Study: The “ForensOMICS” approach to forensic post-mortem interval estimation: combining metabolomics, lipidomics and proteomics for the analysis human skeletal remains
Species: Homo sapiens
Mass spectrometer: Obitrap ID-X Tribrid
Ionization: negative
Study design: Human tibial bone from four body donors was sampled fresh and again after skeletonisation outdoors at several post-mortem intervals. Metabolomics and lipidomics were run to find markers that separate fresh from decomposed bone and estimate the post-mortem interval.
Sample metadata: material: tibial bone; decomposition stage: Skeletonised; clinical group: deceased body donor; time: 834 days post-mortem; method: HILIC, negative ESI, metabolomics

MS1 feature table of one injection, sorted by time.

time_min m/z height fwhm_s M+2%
12.86 799.788 9.4e4 8 26
12.98 637.321 2.9e4 12 -
12.99 1086.911 3.3e4 3 -
13.01 1094.844 3.8e4 19 -
13.03 871.630 6.4e4 13 -
13.04 979.671 1.1e5 76 -
13.04 916.670 3.5e4 16 -
13.05 945.787 5.3e4 5 -
13.05 991.635 3.9e4 12 66
13.05 359.260 3.8e4 9 -
13.06 945.645 1.3e5 12 34
13.06 870.630 1.2e5 14 -
13.06 894.649 8.1e4 13 39
13.10 981.674 5.8e4 41 -
13.14 987.692 8.9e4 20 -
13.15 923.709 6.7e4 60 -
13.15 982.674 3.1e4 23 -
13.15 502.849 3.0e4 15 -
13.16 1069.875 5.7e4 6 31
13.19 980.674 1.0e5 112 -
13.19 988.695 7.0e4 19 -
13.19 956.644 3.2e4 10 -
13.19 866.588 3.1e4 11 -
13.20 1033.682 3.5e4 20 -
13.21 879.850 3.6e4 9 -
13.22 905.690 3.3e4 74 -
13.25 912.678 9.5e4 30 -
13.28 853.834 6.5e4 8 23
13.28 1069.729 3.6e4 46 -
13.32 1053.880 6.6e4 6 -
13.33 999.834 9.9e4 5 34
13.35 827.819 6.4e4 7 16
13.36 1065.996 6.1e4 6 43
13.42 1096.898 2.8e4 5 -
13.47 1080.011 4.6e4 5 -
13.48 1117.895 3.5e4 5 -
13.52 685.422 2.8e4 38 -
13.55 1096.898 4.2e4 7 -
13.56 937.699 4.6e4 16 -
13.60 1079.837 3.0e4 61 -
13.61 988.695 8.6e4 13 -
13.61 946.648 3.4e4 12 -
13.61 938.699 3.0e4 8 -
13.65 989.695 4.0e4 9 -
13.68 936.696 6.7e4 15 -
13.68 1077.834 5.6e4 50 -
13.68 907.881 3.7e4 6 -
13.68 875.610 2.9e4 22 -
13.69 873.698 3.3e4 10 -
13.71 502.848 3.3e4 15 -
13.73 881.866 4.0e4 7 -
13.76 997.818 3.7e4 4 -
13.79 1055.773 4.7e4 52 -
13.84 979.757 1.3e5 51 -
13.84 1056.775 4.0e4 9 -
13.90 1078.837 5.0e4 42 -
13.94 978.760 1.4e5 53 -
14.04 980.759 6.9e4 50 -
14.07 798.423 3.0e4 19 -
14.19 1111.854 4.5e4 21 -
14.19 981.759 3.5e4 48 -
14.23 990.790 4.2e4 49 -
14.23 1110.856 3.9e4 75 -
14.27 1121.884 4.8e4 46 -
14.31 1119.880 8.3e4 77 -
14.47 1120.883 7.9e4 66 -
14.49 1109.853 5.1e4 33 -
